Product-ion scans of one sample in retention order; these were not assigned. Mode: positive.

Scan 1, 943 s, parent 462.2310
Mass, Intensity (%)
308.9561, 7
313.9901, 8
326.1620, 22
348.2040, 26
350.2421, 12
376.2340, 7
393.3111, 9
415.2210, 8
416.1530, 10
417.1911, 8
427.2991, 10
443.2461, 18
444.1901, 100
445.1120, 45

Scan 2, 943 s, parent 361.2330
Mass, Intensity (%)
214.1420, 45
215.1661, 7
232.1151, 9
242.1021, 100
243.0340, 14
260.0890, 16
317.1360, 5
343.1390, 53
344.1510, 16

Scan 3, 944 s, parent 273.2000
Mass, Intensity (%)
160.0661, 8
162.1041, 6
188.0741, 54
205.1301, 100
206.0340, 17
217.1491, 67
218.1051, 6
231.1431, 8
255.1571, 29
256.1581, 4

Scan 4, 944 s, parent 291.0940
Mass, Intensity (%)
178.1221, 10
263.1390, 100
273.1271, 12
281.1511, 20

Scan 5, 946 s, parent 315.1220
Mass, Intensity (%)
170.9760, 14
195.9960, 13
224.0830, 13
238.0651, 18
272.1801, 19
273.1781, 22
285.0680, 25
286.1190, 17
287.1471, 100
288.1471, 86
289.0340, 13
298.2210, 15
299.1490, 15
300.0331, 19

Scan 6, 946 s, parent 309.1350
Mass, Intensity (%)
291.0701, 100
292.0730, 26

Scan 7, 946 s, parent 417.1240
Mass, Intensity (%)
259.0681, 17
274.1440, 18
287.0991, 9
360.1800, 15
370.2811, 11
371.1631, 40
372.1081, 38
373.1771, 9
388.2101, 56
389.1920, 100
390.0941, 31
398.1450, 17
399.1561, 31
400.1041, 7

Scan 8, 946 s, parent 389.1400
Mass, Intensity (%)
242.0361, 27
258.9830, 30
275.1201, 61
276.2231, 55
277.2231, 29
292.1971, 33
303.3021, 42
304.1551, 100
320.3951, 40
342.1701, 34
362.0571, 38
370.1731, 48
371.1111, 89
372.1431, 79

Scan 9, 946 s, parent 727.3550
Mass, Intensity (%)
417.2841, 12
445.3191, 7
597.2451, 8
598.3571, 100
599.3351, 40
610.3600, 34
611.3691, 29
682.2480, 10
691.2090, 8
699.4410, 7
700.2581, 11
708.2421, 16
709.2690, 30
710.3201, 18

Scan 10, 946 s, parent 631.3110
Mass, Intensity (%)
445.1671, 9
447.1511, 16
483.2890, 9
484.3130, 6
517.3441, 9
518.2460, 49
560.2470, 6
586.3741, 23
587.3260, 40
588.2730, 10
602.3181, 39
603.3521, 100
604.4141, 8
613.3310, 13

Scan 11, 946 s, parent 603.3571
Mass, Intensity (%)
402.2151, 12
439.2001, 10
455.2971, 8
472.2431, 9
473.2711, 15
482.2931, 14
483.3101, 37
484.1841, 9
515.3060, 7
518.2681, 14
558.4750, 10
585.4161, 15
586.3280, 100
587.2761, 35

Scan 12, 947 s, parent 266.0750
Mass, Intensity (%)
194.0630, 5
210.1291, 13
222.0481, 5
237.0760, 21
238.0630, 100
239.0451, 21
252.0410, 9

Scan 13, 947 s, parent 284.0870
Mass, Intensity (%)
137.0581, 5
162.0040, 4
237.0931, 6
238.0490, 15
255.1001, 44
256.0521, 9
265.0771, 10
266.0861, 100
267.0871, 30
269.0221, 4

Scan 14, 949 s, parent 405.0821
Mass, Intensity (%)
291.0650, 25
377.1530, 100
387.1131, 17

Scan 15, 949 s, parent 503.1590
Mass, Intensity (%)
290.0570, 9
290.9761, 15
308.0091, 28
387.1160, 21
406.1261, 46
454.1800, 20
456.1211, 9
457.1821, 40
458.2171, 10
474.3481, 23
475.1941, 100
476.1070, 14
484.2411, 32
485.1640, 51

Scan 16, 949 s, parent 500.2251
Mass, Intensity (%)
369.1611, 16
371.1111, 9
395.1800, 15
426.2060, 9
443.0361, 11
454.1660, 21
455.1731, 14
456.0421, 21
458.1790, 8
470.2491, 9
472.1931, 57
473.0651, 28
482.2790, 100
483.2471, 42

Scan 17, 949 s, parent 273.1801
Mass, Intensity (%)
160.0721, 6
162.0881, 5
188.0820, 37
205.1181, 100
205.9940, 16
217.1061, 47
218.0661, 5
231.1071, 6
255.1101, 26
256.0701, 4

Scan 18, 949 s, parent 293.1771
Mass, Intensity (%)
120.0791, 8
148.1551, 69
176.0691, 16
212.0571, 10
231.1911, 4
237.0981, 100
237.8881, 5
247.2031, 44
248.1070, 5

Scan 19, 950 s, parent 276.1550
Mass, Intensity (%)
134.0780, 13
140.1571, 20
148.1671, 46
162.0921, 52
176.1161, 100
177.1051, 13
190.0900, 10
191.1411, 41
204.1131, 23
207.1480, 57
208.1171, 10
219.0511, 22
247.2290, 35
248.1951, 10

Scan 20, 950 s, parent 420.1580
Mass, Intensity (%)
247.1390, 5
291.0951, 100
292.0680, 17
374.1030, 24
375.0681, 5
402.1080, 6

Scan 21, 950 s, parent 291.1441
Mass, Intensity (%)
247.1171, 20
263.1790, 100
281.1200, 21

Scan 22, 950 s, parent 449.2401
Mass, Intensity (%)
171.0121, 25
279.1190, 100
280.1291, 17
290.2321, 5
318.1920, 85
319.1840, 22
336.1971, 18
403.2780, 20
404.2420, 10
431.2081, 18

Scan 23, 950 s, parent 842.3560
Mass, Intensity (%)
564.2621, 38
721.9150, 17
770.7350, 21
795.2411, 17
796.4280, 20
797.2790, 29
798.3210, 17
805.3080, 22
807.3101, 29
813.2800, 39
823.2341, 82
824.3370, 100
825.2831, 49
832.5851, 16

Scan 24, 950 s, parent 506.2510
Mass, Intensity (%)
233.2171, 5
261.2101, 5
318.1051, 30
319.0380, 8
336.1700, 10
403.2350, 52
404.1951, 8
431.2991, 100
432.2570, 19
488.3100, 6

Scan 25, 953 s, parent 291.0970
Mass, Intensity (%)
247.1011, 100
248.0851, 19
263.0930, 12

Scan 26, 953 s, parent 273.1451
Mass, Intensity (%)
160.1030, 5
162.1071, 5
188.0611, 33
205.0791, 100
206.0661, 17
217.1131, 44
218.0161, 8
231.0711, 4
255.1191, 29
256.0941, 5

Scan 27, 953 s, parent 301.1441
Mass, Intensity (%)
272.1301, 13
273.1351, 100
274.1831, 12
283.1761, 8

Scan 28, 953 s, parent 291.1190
Mass, Intensity (%)
247.1381, 11
263.1721, 100
281.1320, 22

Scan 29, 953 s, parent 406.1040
Mass, Intensity (%)
247.0730, 20
291.1311, 100
292.0690, 16

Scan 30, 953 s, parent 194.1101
Mass, Intensity (%)
70.0181, 16
98.0030, 8
105.0341, 5
119.0821, 4
138.1101, 12
149.0871, 10
151.0051, 8
152.0570, 15
165.1980, 21
166.1670, 100
167.1040, 10
175.1761, 16
176.0650, 11
189.0481, 4

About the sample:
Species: Trichophyton erinacei
Mass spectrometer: Orbitrap Fusion
Study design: Culture broth extracts of the dermatophyte Trichophyton erinacei type strain were profiled by LC-MS and molecular networking to detect beta-lactam antibiotics. A pure penicillin G standard was run for comparison.
Extract: HP-20 resin, acetone eluate
Strain: IMI 101051
Material: culture broth extract
Medium: Sabouraud dextrose broth
Dataset: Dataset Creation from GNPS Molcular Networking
